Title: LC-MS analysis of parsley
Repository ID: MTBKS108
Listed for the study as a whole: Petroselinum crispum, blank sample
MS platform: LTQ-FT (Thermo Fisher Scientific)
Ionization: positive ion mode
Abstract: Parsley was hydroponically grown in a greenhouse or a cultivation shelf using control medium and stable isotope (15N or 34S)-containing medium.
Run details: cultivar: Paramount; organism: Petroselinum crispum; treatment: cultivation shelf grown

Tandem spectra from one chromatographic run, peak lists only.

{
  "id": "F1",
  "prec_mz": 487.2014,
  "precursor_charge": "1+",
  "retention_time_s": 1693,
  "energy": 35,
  "ions": [[469.4060,100],[468.4164,59],[389.2254,56],[325.2561,33],[265.2106,33],[355.3803,30],[375.3734,30],[384.3053,28],[341.2035,21],[367.1789,21]]
}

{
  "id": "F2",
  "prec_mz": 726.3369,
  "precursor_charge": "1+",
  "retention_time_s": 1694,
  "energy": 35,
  "ions": [[480.2770,100],[483.7402,84],[401.3499,82],[499.4592,80],[356.2255,73],[694.3448,35]]
}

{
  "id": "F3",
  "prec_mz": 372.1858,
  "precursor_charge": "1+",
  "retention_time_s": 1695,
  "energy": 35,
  "ions": [[294.9356,100],[354.7589,55],[222.9089,25],[258.7922,23],[354.0028,10],[192.8654,7],[114.8738,6],[258.0626,6]]
}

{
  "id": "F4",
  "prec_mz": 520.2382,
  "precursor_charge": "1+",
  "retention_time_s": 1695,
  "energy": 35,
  "ions": [[166.0828,100],[298.0464,5]]
}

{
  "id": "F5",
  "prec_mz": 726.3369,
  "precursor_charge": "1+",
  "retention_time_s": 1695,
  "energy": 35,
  "ions": [[543.0004,100],[636.1208,78],[511.5511,71],[499.2767,56],[461.1132,41],[641.4404,29],[583.0284,27],[709.1727,27],[343.3100,26],[442.9819,25]]
}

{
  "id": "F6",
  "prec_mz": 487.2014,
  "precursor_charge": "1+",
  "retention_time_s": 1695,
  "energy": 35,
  "ions": [[469.2366,100],[358.1522,89],[354.7672,71],[426.8408,52],[375.8210,46],[468.1940,37],[430.0904,37],[440.2599,31],[451.3948,28],[409.0763,28]]
}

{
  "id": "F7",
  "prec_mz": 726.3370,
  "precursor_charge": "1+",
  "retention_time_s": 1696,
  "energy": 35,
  "ions": [[708.1978,100],[664.6742,35],[564.4926,31],[504.5836,30],[608.3073,28],[584.5425,27],[576.3998,27],[340.7784,25],[321.9746,23],[292.3322,9]]
}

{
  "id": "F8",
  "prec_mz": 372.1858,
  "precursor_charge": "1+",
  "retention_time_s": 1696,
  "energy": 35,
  "ions": [[295.0883,100],[354.7516,55],[258.8282,30],[222.8160,26],[294.3638,14],[353.8039,9],[192.8679,8],[114.9876,6],[132.8723,3],[163.0093,3]]
}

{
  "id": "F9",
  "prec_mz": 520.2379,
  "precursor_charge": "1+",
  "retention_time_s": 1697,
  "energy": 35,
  "ions": [[166.0195,100],[298.1003,6]]
}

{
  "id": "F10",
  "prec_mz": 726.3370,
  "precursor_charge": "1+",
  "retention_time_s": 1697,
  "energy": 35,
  "ions": [[550.3290,100],[715.4497,87],[348.2037,49],[487.2170,45],[658.6516,40],[411.4211,40],[570.4437,36],[709.2397,21],[710.5189,16],[303.0620,15]]
}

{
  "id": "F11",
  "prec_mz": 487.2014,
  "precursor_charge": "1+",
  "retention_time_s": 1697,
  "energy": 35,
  "ions": [[469.1589,100],[324.1229,49],[423.8040,42],[407.0244,41],[427.2180,40],[439.1221,39],[409.1888,36],[441.4835,33],[477.5073,31],[355.1187,29]]
}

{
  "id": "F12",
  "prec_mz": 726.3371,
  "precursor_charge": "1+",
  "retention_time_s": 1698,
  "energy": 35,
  "ions": [[370.9639,100],[695.5681,70],[623.9924,68],[381.2239,59],[653.4799,55],[596.3898,43],[708.7322,40],[410.3453,29],[343.6902,18],[391.1580,16]]
}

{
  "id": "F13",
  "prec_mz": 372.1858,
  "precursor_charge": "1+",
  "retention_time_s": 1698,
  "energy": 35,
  "ions": [[294.8795,100],[354.7878,49],[222.8981,23],[258.8935,23],[353.9699,9],[258.1337,6],[114.9249,6],[192.9409,4],[162.8848,3]]
}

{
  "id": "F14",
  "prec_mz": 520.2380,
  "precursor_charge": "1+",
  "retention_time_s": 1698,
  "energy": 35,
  "ions": [[166.0095,100],[298.0448,6]]
}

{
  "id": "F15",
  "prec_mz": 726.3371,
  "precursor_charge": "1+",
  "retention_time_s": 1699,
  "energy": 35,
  "ions": [[691.4012,100],[713.0372,93],[362.1217,79],[718.5976,72],[708.8323,71],[564.6366,40],[679.9709,39],[547.4745,34],[507.4843,27],[552.2452,27]]
}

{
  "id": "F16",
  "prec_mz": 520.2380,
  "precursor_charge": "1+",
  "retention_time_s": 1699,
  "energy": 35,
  "ions": [[165.9982,100],[167.0780,43],[503.1531,11],[496.4116,8],[501.1721,7],[403.1714,7],[299.2877,5],[504.0397,4],[371.2106,4]]
}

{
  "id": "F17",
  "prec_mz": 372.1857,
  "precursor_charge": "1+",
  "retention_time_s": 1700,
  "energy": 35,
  "ions": [[294.9615,100],[354.8451,60],[222.8159,27],[258.8159,25],[294.3312,19],[354.0858,14],[258.0935,7],[114.9793,7],[192.8190,7],[239.9495,4]]
}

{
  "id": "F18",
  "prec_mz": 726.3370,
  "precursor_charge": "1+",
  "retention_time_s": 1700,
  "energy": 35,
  "ions": [[681.6532,100],[535.0698,57],[594.6423,56],[644.3926,33],[536.1589,30],[666.3046,24],[460.6545,12],[258.0685,10]]
}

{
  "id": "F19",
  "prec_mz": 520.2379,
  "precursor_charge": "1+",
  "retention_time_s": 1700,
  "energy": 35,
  "ions": [[166.0381,100],[298.1053,6]]
}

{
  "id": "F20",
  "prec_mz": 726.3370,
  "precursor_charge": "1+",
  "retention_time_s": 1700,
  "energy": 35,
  "ions": [[571.3658,100],[673.6323,80],[678.4897,73],[448.3043,70],[378.9926,64],[549.6686,60],[595.4639,53],[611.4701,42],[487.2996,29],[704.6290,28]]
}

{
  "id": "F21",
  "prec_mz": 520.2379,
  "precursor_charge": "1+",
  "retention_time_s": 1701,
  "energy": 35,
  "ions": [[166.0633,100],[167.0739,56],[403.1502,10],[496.5211,10],[370.2812,8],[298.9102,6],[502.8819,6],[298.1072,5],[492.2668,4],[409.1016,3]]
}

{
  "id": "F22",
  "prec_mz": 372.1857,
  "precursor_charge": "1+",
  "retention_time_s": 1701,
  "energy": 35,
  "ions": [[294.9385,100],[354.7424,53],[222.8296,25],[258.9250,21],[192.8183,7],[115.0051,6],[258.1083,6]]
}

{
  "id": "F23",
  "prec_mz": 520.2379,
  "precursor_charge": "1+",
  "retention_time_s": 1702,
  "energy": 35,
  "ions": [[166.0148,100],[298.0833,4]]
}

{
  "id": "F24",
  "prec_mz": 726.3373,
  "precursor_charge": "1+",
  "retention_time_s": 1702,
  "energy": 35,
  "ions": [[708.7702,100],[594.4044,68],[504.3865,68],[619.4252,59],[329.1462,54],[609.7158,53],[372.2017,44],[555.7526,37],[608.4947,32],[464.2696,32]]
}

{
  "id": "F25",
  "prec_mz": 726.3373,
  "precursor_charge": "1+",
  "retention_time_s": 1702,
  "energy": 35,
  "ions": [[548.3483,100],[564.2701,63],[504.3398,55],[597.7552,54],[575.1319,52],[595.4085,44],[341.1352,37],[571.3698,28],[629.8491,27],[667.3624,27]]
}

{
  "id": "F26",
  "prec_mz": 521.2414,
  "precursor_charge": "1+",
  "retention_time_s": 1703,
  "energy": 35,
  "ions": [[165.9893,100],[167.0645,66],[402.9805,15],[503.3869,9],[389.3036,5],[298.1647,5],[299.1169,5],[344.2432,4],[504.2244,3],[343.3198,3]]
}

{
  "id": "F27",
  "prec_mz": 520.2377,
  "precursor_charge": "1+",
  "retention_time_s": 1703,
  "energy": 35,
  "ions": [[166.0252,100],[298.0770,4]]
}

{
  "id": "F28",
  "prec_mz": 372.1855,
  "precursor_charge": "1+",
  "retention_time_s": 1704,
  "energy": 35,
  "ions": [[294.8963,100],[354.7314,53],[258.8166,25],[223.0210,17],[114.9999,5],[192.9064,5]]
}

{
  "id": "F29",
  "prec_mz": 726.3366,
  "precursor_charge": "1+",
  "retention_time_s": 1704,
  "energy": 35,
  "ions": [[708.2925,100],[594.2556,50],[493.1838,43],[644.6802,37],[642.4626,36],[680.7898,36],[366.2482,27],[517.3923,26],[443.9272,25],[683.1011,21]]
}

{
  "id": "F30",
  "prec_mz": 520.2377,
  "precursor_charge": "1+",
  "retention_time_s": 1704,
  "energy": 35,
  "ions": [[166.0095,100],[167.1004,63],[403.1803,12],[503.3408,9],[298.9566,8],[410.1247,5],[475.3666,5],[500.8846,3],[502.3526,3]]
}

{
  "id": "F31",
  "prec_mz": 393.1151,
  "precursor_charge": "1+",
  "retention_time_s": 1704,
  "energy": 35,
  "ions": [[261.0523,100],[375.1699,75],[349.0869,44],[275.0594,44],[374.1535,37],[148.9543,28],[347.1419,21],[306.8829,21],[333.1124,15],[149.8813,15]]
}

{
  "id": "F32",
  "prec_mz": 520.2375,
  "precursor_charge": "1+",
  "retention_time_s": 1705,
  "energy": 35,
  "ions": [[165.9867,100],[298.1788,5]]
}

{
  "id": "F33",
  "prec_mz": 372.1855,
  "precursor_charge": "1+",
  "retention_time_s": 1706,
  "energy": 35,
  "ions": [[294.9786,100],[354.7136,63],[222.9438,26],[258.8090,26],[294.3221,18],[353.6518,11],[115.0259,6],[192.9364,6],[258.0722,5],[165.0791,4]]
}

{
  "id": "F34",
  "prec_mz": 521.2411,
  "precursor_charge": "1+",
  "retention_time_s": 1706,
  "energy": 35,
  "ions": [[166.1104,100],[167.1092,64],[403.1661,17],[503.0474,11],[297.8979,5],[299.2302,5],[473.8602,4],[501.5292,4],[498.3611,3]]
}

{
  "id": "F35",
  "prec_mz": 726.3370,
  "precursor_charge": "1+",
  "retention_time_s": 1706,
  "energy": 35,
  "ions": [[594.1323,100],[564.4272,95],[658.8548,79],[643.6589,60],[661.0680,53],[626.0987,53],[708.0381,52],[343.2748,50],[440.1718,44],[561.0317,43]]
}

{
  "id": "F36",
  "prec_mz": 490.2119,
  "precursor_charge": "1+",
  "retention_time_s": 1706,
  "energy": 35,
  "ions": [[472.8540,100],[472.1840,26],[339.0428,26],[320.9244,19],[296.8817,15],[306.1318,13],[293.0380,10],[343.0955,8],[319.9111,7],[166.1037,7]]
}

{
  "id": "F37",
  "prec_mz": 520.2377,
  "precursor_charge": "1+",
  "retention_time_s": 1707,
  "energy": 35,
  "ions": [[166.0716,100],[298.1522,6]]
}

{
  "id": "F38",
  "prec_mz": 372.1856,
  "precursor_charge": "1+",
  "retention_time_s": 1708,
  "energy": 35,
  "ions": [[295.1324,100],[354.6801,91],[222.8184,33],[259.0298,21],[353.3312,11],[114.9748,10],[164.9706,7],[193.0821,5],[239.9342,4],[353.9447,4]]
}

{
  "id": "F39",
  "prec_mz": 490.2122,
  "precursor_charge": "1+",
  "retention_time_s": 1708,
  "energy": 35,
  "ions": [[472.6960,100],[338.8730,37],[320.8294,23],[471.8139,12],[361.2509,7],[293.1599,6],[343.2903,5],[166.0495,5],[176.9790,4],[306.1089,4]]
}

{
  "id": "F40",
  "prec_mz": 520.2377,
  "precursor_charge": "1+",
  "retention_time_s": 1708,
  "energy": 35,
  "ions": [[165.9927,100],[167.0359,67],[403.0730,25],[503.2563,11],[496.7263,9],[475.0950,7],[370.6601,6],[299.1326,6],[459.4393,4],[335.0901,3]]
}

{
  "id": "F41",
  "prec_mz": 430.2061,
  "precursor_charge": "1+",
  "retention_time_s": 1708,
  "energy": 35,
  "ions": [[166.0210,100]]
}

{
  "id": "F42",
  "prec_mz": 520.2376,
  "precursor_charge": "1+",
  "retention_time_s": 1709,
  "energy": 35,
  "ions": [[166.0626,100],[298.0165,6]]
}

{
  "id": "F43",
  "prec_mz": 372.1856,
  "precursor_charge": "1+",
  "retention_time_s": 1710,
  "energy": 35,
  "ions": [[295.0926,100],[354.6602,79],[222.8941,26],[258.9417,22],[294.2502,17],[353.4245,14],[165.0041,11],[258.2398,8],[192.9898,7],[166.1993,6]]
}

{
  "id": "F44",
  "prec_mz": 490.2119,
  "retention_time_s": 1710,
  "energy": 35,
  "ions": [[338.9572,100],[320.8948,73],[165.9830,49],[471.4504,33],[454.2384,32],[293.0859,30],[445.5016,26],[343.1366,20],[325.2335,20],[144.9991,17]]
}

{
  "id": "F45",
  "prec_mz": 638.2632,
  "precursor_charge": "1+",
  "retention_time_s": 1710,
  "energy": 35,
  "ions": [[320.9998,100],[339.0018,77],[472.7213,53],[293.1508,40],[620.2468,24],[504.2548,23],[462.0392,19],[296.9395,17],[311.0311,17],[605.6117,11]]
}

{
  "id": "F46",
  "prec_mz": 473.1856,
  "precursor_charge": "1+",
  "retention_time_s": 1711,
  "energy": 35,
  "ions": [[429.2857,100],[455.3013,91],[355.1735,62],[166.0747,46],[310.2427,31],[387.4332,21],[452.9540,19],[135.0470,19],[311.2391,18],[411.2271,17]]
}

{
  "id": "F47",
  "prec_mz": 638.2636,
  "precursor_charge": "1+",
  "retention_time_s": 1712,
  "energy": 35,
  "ions": [[320.8229,100],[339.0236,90],[472.7015,64],[293.1323,52],[504.3982,39],[620.4818,28],[592.2537,19],[619.5408,15],[562.0714,14],[528.5287,13]]
}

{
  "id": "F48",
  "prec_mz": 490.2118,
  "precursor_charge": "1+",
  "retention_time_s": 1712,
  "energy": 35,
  "ions": [[472.2366,100],[472.9232,88],[338.8812,39],[320.8608,19],[166.1367,14],[325.2011,14],[162.9365,11],[293.2167,11],[296.8264,10],[415.3151,9]]
}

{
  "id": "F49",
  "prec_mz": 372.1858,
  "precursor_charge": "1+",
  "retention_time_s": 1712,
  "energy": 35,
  "ions": [[294.8817,100],[354.2600,39],[354.9122,38],[258.7180,28],[222.8759,20],[165.0634,15],[192.9700,8],[166.0575,7],[114.8992,5],[222.2707,5]]
}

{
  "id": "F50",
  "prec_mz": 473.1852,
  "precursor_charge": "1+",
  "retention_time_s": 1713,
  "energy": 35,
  "ions": [[429.3317,100],[455.2137,79],[310.1774,46],[166.0037,39],[355.1149,37],[338.9349,33],[454.1984,32],[463.4798,29],[308.0760,22],[307.1632,18]]
}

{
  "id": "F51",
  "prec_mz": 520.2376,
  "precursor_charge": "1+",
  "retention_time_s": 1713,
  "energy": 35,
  "ions": [[166.0067,100],[502.1008,8],[387.7075,4],[473.9868,4],[298.2569,4]]
}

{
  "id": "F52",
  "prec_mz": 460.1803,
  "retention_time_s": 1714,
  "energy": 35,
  "ions": [[166.0726,100]]
}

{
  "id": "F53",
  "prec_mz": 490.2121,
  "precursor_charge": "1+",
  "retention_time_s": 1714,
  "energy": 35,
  "ions": [[338.9858,100],[471.4854,47],[320.9000,41],[446.4352,31],[454.0896,29],[343.0239,25],[480.9053,24],[162.9307,24],[392.0038,23],[166.0198,21]]
}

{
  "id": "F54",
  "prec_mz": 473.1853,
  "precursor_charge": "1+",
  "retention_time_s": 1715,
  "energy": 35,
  "ions": [[429.3324,100],[455.2086,63],[310.2194,37],[311.2303,33],[165.9826,29],[454.4792,24],[355.0513,24],[411.1851,19],[308.1202,16],[338.8142,15]]
}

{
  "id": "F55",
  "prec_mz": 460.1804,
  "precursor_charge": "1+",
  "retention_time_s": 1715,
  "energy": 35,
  "ions": [[166.0276,100]]
}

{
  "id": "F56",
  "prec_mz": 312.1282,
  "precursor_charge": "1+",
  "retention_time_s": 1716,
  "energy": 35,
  "ions": [[277.0383,100],[231.0273,28],[248.9903,11],[259.0262,5],[105.0032,3],[248.2877,3]]
}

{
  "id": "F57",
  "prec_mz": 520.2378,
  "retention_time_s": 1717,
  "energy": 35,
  "ions": [[166.0556,100],[502.2675,10],[298.2057,5],[373.1751,4],[399.2462,3],[503.1898,3]]
}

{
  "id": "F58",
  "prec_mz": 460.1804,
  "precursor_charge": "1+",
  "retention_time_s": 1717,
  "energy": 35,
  "ions": [[165.9880,100]]
}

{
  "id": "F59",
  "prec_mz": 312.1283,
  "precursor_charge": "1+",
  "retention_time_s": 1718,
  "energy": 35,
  "ions": [[276.8637,100],[230.9186,23],[249.0994,7],[259.0234,4]]
}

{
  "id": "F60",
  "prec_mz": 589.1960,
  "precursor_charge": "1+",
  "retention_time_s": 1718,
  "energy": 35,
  "ions": [[571.4622,100],[570.3254,51],[456.3745,42],[386.2305,28],[445.4697,28],[523.1127,27],[360.2783,26],[566.4793,24],[509.2757,22],[247.1683,20]]
}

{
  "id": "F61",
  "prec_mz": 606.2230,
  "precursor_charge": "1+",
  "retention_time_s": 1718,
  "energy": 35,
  "ions": [[410.8890,100],[402.2646,34],[587.4726,24],[392.9704,20],[458.2310,16],[588.3319,14],[562.3091,14],[230.9890,14],[401.2945,14],[526.3088,13]]
}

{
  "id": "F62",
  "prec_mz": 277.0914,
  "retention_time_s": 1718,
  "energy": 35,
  "ions": [[235.0977,100],[231.0029,78],[259.1832,55],[126.9550,29],[171.0866,16],[268.0915,14],[217.0565,10],[260.2264,9],[241.0922,8],[189.1644,5]]
}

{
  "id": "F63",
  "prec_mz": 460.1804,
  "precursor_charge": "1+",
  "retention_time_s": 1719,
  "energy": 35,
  "ions": [[166.0292,100]]
}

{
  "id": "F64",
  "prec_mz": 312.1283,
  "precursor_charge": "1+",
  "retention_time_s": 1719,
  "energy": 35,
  "ions": [[276.9089,100],[230.9543,19],[249.0322,7],[259.0627,5]]
}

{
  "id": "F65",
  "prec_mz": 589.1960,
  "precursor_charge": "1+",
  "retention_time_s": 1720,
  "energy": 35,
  "ions": [[571.3654,100],[557.9882,77],[460.3515,72],[552.7018,67],[498.6874,64],[545.3693,60],[471.4619,54],[344.1910,50],[462.0677,48],[437.1652,39]]
}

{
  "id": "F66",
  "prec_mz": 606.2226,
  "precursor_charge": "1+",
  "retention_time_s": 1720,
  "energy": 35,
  "ions": [[410.9849,100],[587.3875,58],[402.2614,56],[392.9142,54],[371.3096,29],[458.1428,28],[370.6819,28],[444.3309,26],[410.3394,23],[403.4095,20]]
}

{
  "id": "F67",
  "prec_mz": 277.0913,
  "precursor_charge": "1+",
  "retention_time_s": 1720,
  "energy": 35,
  "ions": [[230.8934,100],[235.1538,88],[259.1978,50],[126.9770,45],[268.2125,15],[171.1003,11],[217.0471,9],[241.1356,6],[262.1744,6],[233.0561,6]]
}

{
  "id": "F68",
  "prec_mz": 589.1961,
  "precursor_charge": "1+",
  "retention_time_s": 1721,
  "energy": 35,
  "ions": [[571.4017,100],[413.2771,62],[570.2087,31],[485.9813,31],[396.0996,31],[545.5594,26],[293.0247,22],[507.9598,21],[226.2730,21],[376.2139,20]]
}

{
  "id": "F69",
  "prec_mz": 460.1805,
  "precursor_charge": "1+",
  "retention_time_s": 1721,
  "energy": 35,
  "ions": [[166.0944,100]]
}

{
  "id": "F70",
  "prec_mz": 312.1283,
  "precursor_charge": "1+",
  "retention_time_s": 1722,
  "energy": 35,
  "ions": [[276.8822,100],[230.9496,26],[248.8668,10],[259.0860,5],[104.9862,3]]
}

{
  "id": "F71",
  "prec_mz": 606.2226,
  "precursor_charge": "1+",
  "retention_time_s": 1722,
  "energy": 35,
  "ions": [[411.0691,100],[402.3246,74],[573.6451,58],[588.4084,56],[544.1105,53],[587.4086,43],[443.4793,40],[456.1891,39],[353.1389,38],[392.7399,36]]
}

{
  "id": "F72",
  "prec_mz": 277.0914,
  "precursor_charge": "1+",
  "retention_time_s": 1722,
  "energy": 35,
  "ions": [[230.9950,100],[235.1943,71],[259.0367,68],[126.9617,39],[249.1037,11],[173.1291,8],[268.2117,6],[241.1053,5],[260.1386,4],[211.1483,4]]
}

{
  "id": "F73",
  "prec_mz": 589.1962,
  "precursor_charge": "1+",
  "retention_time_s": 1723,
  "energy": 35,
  "ions": [[545.3082,100],[543.6223,96],[344.3500,80],[569.3096,66],[327.1770,59],[260.8710,56],[388.0472,56],[580.4633,54],[468.4663,54],[456.4012,51]]
}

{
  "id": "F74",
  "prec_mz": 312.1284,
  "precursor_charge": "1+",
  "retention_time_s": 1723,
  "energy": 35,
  "ions": [[276.9401,100],[231.0168,22],[248.9759,9],[259.0922,6],[104.9902,3]]
}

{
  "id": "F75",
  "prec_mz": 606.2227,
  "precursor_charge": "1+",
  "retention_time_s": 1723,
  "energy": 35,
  "ions": [[588.3268,100],[402.3071,51],[457.8056,51],[587.4183,38],[562.3163,26],[252.2819,25],[401.2911,25],[515.4598,24],[506.4472,22],[570.4378,22]]
}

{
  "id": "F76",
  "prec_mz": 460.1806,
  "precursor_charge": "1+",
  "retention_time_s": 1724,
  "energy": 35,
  "ions": [[166.0067,100]]
}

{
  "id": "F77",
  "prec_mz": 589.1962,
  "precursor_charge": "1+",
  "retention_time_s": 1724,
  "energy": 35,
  "ions": [[546.1263,100],[481.4384,43],[327.2991,43],[490.9204,42],[559.5142,39],[500.0045,39],[571.3810,37],[462.3359,37],[580.2984,37],[502.8332,35]]
}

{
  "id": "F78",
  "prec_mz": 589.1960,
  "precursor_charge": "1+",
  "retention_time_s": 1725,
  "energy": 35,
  "ions": [[570.6354,100],[478.9536,52],[569.4542,50],[423.3519,50],[580.0669,44],[576.9759,42],[571.3929,40],[482.2653,36],[167.0393,36],[566.4983,36]]
}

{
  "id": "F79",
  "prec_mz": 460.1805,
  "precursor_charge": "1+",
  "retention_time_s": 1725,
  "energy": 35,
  "ions": [[166.0207,100]]
}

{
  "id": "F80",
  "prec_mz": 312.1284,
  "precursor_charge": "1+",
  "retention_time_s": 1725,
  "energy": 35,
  "ions": [[276.8755,100],[230.9492,24],[248.9964,9],[259.0812,5],[104.9896,3]]
}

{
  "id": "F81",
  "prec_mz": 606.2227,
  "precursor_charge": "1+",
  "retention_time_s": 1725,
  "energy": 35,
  "ions": [[588.3500,100],[587.4012,95],[583.5131,65],[410.7216,63],[552.0790,50],[491.2509,49],[570.3712,45],[402.2145,41],[308.2706,38],[524.4918,37]]
}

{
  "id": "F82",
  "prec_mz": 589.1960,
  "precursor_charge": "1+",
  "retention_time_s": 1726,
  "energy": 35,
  "ions": [[571.9122,100],[543.5291,60],[457.1814,50],[461.1298,47],[428.3955,42],[498.3677,42],[572.8422,33],[546.3083,33],[464.2838,30],[458.0876,29]]
}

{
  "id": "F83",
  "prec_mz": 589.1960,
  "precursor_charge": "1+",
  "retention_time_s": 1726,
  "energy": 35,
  "ions": [[542.6831,100],[570.3886,80],[545.2929,65],[287.2344,61],[295.0587,52],[571.3467,51],[294.0786,45],[428.8062,44],[379.7371,42],[427.3256,42]]
}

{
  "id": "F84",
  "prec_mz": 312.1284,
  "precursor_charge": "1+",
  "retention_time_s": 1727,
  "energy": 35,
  "ions": [[276.9225,100],[230.9397,27],[276.3081,12],[249.1033,9],[259.0876,6]]
}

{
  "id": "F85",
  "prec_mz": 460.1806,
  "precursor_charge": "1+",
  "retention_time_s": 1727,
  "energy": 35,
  "ions": [[166.0209,100]]
}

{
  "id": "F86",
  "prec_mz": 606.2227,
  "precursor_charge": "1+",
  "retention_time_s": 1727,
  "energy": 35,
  "ions": [[472.9707,100],[596.9267,80],[402.2686,72],[588.3688,69],[458.4991,66],[459.4031,65],[440.5294,55],[561.2686,54],[589.2926,54],[583.0590,51]]
}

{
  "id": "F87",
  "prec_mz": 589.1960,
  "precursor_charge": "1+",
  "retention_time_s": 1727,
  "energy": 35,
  "ions": [[497.2919,100],[574.0599,84],[340.2077,75],[286.2337,74],[428.1149,71],[546.4035,69],[550.8577,69],[567.6483,57],[467.4205,53],[371.3576,51]]
}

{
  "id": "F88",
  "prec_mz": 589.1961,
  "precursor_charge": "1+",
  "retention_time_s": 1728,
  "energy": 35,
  "ions": [[571.5177,100],[545.3743,26],[294.3373,23],[350.8432,17],[459.1006,16],[486.2237,15],[526.2750,14],[230.1719,13],[503.4563,13],[212.9064,13]]
}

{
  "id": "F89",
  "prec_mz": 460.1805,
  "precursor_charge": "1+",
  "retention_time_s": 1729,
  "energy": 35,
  "ions": [[166.0219,100]]
}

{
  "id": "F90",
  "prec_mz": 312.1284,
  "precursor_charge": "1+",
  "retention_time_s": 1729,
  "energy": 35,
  "ions": [[276.8868,100],[231.0000,23],[249.0528,9],[259.1107,5],[104.9720,3]]
}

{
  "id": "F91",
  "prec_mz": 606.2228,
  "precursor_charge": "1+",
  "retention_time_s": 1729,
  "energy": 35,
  "ions": [[472.3195,100],[598.0259,60],[588.1927,59],[587.2210,56],[370.9587,44],[551.1042,38],[197.8987,37],[562.9481,34],[509.1275,34],[571.4120,32]]
}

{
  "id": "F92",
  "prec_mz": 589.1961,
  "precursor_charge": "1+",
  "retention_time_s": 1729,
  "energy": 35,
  "ions": [[572.2781,100],[569.8879,70],[527.3410,45],[424.3218,43],[525.3990,40],[410.3176,38],[363.0624,38],[352.2891,36],[568.7850,35],[384.3340,35]]
}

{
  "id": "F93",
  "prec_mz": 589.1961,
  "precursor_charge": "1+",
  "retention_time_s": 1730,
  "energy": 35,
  "ions": [[442.2344,100],[571.2343,58],[580.2830,53],[352.2390,34],[542.9105,28],[571.8680,27],[570.2670,21],[462.1089,19],[281.2168,18],[456.2225,18]]
}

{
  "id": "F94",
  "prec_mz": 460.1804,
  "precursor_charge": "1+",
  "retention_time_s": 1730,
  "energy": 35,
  "ions": [[166.0099,100]]
}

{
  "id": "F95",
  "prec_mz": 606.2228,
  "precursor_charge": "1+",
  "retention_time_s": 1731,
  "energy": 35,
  "ions": [[551.3423,100],[588.0646,99],[411.0618,90],[489.4081,77],[580.7392,74],[460.0244,74],[261.0485,72],[560.0596,69],[562.6080,62],[473.5256,62]]
}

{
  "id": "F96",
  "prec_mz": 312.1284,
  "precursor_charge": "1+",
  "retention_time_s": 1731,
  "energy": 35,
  "ions": [[277.0648,100],[230.9299,28],[249.0347,11],[259.1410,5],[104.9922,4]]
}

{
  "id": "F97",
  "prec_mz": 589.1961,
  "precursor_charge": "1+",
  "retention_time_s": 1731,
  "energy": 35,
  "ions": [[572.3503,100],[572.9610,46],[545.6557,39],[461.7136,32],[557.4579,28],[277.2526,26],[539.8315,24],[436.5045,22],[469.2657,22],[188.9234,22]]
}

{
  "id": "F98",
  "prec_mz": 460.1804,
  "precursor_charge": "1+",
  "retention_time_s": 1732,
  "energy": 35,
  "ions": [[166.0074,100]]
}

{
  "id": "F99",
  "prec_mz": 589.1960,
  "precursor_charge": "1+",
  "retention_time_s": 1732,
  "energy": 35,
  "ions": [[580.2272,100],[571.2510,53],[288.3401,38],[553.3046,30],[570.1467,26],[428.0519,26],[497.1345,23],[543.0842,22],[351.3251,22],[193.1958,21]]
}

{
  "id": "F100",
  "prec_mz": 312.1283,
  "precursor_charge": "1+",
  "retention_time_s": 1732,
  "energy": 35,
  "ions": [[276.9075,100],[230.9665,26],[276.2951,15],[248.8816,12],[259.0763,5]]
}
